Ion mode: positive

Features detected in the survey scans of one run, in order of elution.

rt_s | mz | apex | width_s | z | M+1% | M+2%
32 | 329.029 | 1.3e4 | 1 | - | - | -
32 | 412.983 | 1.2e4 | 1 | - | - | -
32 | 398.928 | 1.1e4 | 1 | - | - | -
32 | 283.034 | 9.8e3 | 3 | - | - | -
32 | 385.138 | 7.8e3 | 2 | - | - | -
32 | 212.958 | 6.5e3 | 2 | - | - | -
32 | 238.014 | 5.7e3 | 2 | - | - | -
32 | 105.512 | 5.5e3 | 2 | - | - | -
32 | 96.506 | 4.4e3 | 3 | - | - | -
32 | 179.046 | 4.1e3 | 1 | - | - | -
32 | 153.102 | 3.4e3 | 3 | - | - | -
32 | 403.985 | 3.2e3 | 3 | - | - | -
32 | 284.026 | 2.9e3 | 2 | - | - | -
32 | 166.025 | 2.7e3 | 2 | - | - | -
33 | 390.987 | 1.6e4 | 2 | - | - | -
33 | 189.122 | 1.6e4 | 1 | - | - | -
33 | 209.055 | 1.5e4 | 1 | - | - | -
33 | 150.980 | 1.5e4 | 2 | - | - | -
33 | 222.037 | 1.4e4 | 3 | - | - | -
33 | 211.107 | 1.3e4 | 4 | - | - | -
33 | 331.046 | 1.3e4 | 2 | - | - | -
33 | 327.066 | 1.2e4 | 2 | - | - | -
33 | 259.022 | 1.1e4 | 2 | - | - | -
33 | 96.007 | 1.1e4 | 2 | - | - | -
33 | 381.000 | 1.1e4 | 2 | - | - | -
33 | 431.039 | 8.4e3 | 2 | - | - | -
33 | 207.982 | 8.3e3 | 3 | - | - | -
33 | 139.049 | 6.8e3 | 1 | - | - | -
33 | 361.180 | 6.6e3 | 2 | - | - | -
33 | 395.050 | 5.8e3 | 1 | - | - | -
33 | 194.041 | 4.9e3 | 2 | - | - | -
33 | 126.091 | 4.1e3 | 1 | - | - | -
33 | 207.035 | 3.7e3 | 1 | - | - | -
33 | 474.036 | 3.6e3 | 1 | - | - | -
33 | 301.020 | 3.5e3 | 3 | - | - | -
33 | 353.036 | 3.2e3 | 1 | - | - | -
33 | 240.042 | 2.7e3 | 2 | - | - | -
33 | 246.064 | 2.7e3 | 2 | - | - | -
33 | 244.117 | 1.9e4 | 2 | - | - | -
33 | 216.122 | 1.9e4 | 2 | - | - | -
33 | 324.060 | 9.1e3 | 2 | - | - | -
33 | 186.112 | 9.0e3 | 3 | - | - | -
33 | 334.982 | 8.4e3 | 1 | - | - | -
33 | 303.030 | 8.4e3 | 1 | - | - | -
33 | 368.993 | 7.1e3 | 2 | - | - | -
33 | 112.050 | 6.4e3 | 2 | - | - | -
33 | 176.119 | 5.4e3 | 4 | - | - | -
33 | 174.149 | 4.8e3 | 2 | - | - | -
33 | 234.134 | 4.7e3 | 2 | - | - | -
33 | 124.038 | 4.4e3 | 1 | - | - | -
33 | 318.093 | 4.4e3 | 2 | - | - | -
33 | 524.984 | 3.8e3 | 1 | - | - | -
33 | 171.533 | 3.0e3 | 2 | - | - | -
33 | 342.071 | 3.0e3 | 1 | - | - | -
33 | 321.041 | 2.7e3 | 1 | - | - | -
33 | 305.956 | 2.7e3 | 3 | - | - | -
33 | 304.958 | 1.6e4 | 2 | - | - | -
33 | 248.010 | 7.7e3 | 2 | - | - | -
33 | 160.013 | 7.1e3 | 1 | - | - | -
33 | 322.969 | 6.1e3 | 2 | - | - | -
33 | 510.933 | 6.0e3 | 2 | - | - | -
33 | 173.012 | 4.6e3 | 2 | - | - | -
33 | 494.958 | 3.6e3 | 2 | - | - | -
33 | 580.989 | 3.3e3 | 2 | - | - | -
33 | 454.938 | 3.2e3 | 2 | - | - | -
33 | 402.929 | 3.2e3 | 2 | - | - | -
34 | 237.027 | 1.9e4 | 2 | - | - | -
34 | 152.005 | 1.8e4 | 2 | - | - | -
34 | 110.011 | 1.6e4 | 2 | - | - | -
34 | 188.021 | 1.5e4 | 3 | - | - | -
34 | 110.974 | 1.4e4 | 2 | - | - | -
34 | 201.007 | 1.4e4 | 2 | - | - | -
34 | 315.025 | 1.3e4 | 1 | - | - | -
34 | 393.019 | 1.3e4 | 2 | - | - | -
34 | 343.020 | 1.2e4 | 2 | - | - | -
34 | 136.025 | 1.0e4 | 2 | - | - | -
34 | 387.044 | 1.0e4 | 2 | - | - | -
34 | 266.020 | 9.8e3 | 1 | - | - | -
34 | 309.050 | 8.6e3 | 2 | - | - | -
34 | 472.983 | 6.1e3 | 2 | - | - | -
34 | 294.014 | 5.6e3 | 3 | - | - | -
34 | 446.984 | 5.2e3 | 2 | - | - | -
34 | 359.035 | 4.5e3 | 2 | - | - | -
34 | 154.034 | 4.3e3 | 3 | - | - | -
34 | 432.938 | 4.1e3 | 2 | - | - | -
34 | 543.037 | 3.5e3 | 2 | - | - | -
34 | 185.030 | 3.4e3 | 2 | - | - | -
34 | 299.036 | 3.4e3 | 2 | - | - | -
34 | 204.123 | 1.9e4 | 2 | - | - | -
34 | 250.129 | 1.2e4 | 3 | - | - | -
34 | 356.036 | 1.2e4 | 2 | - | - | -
34 | 424.991 | 6.9e3 | 2 | - | - | -
34 | 172.042 | 3.5e3 | 2 | - | - | -
34 | 124.508 | 3.4e3 | 2 | - | - | -
34 | 133.513 | 3.2e3 | 3 | - | - | -
34 | 158.504 | 2.7e3 | 2 | - | - | -
34 | 278.037 | 1.4e4 | 1 | - | - | -
34 | 285.981 | 1.2e4 | 3 | - | - | -
34 | 192.032 | 9.9e3 | 4 | - | - | -
34 | 302.968 | 4.4e3 | 1 | - | - | -
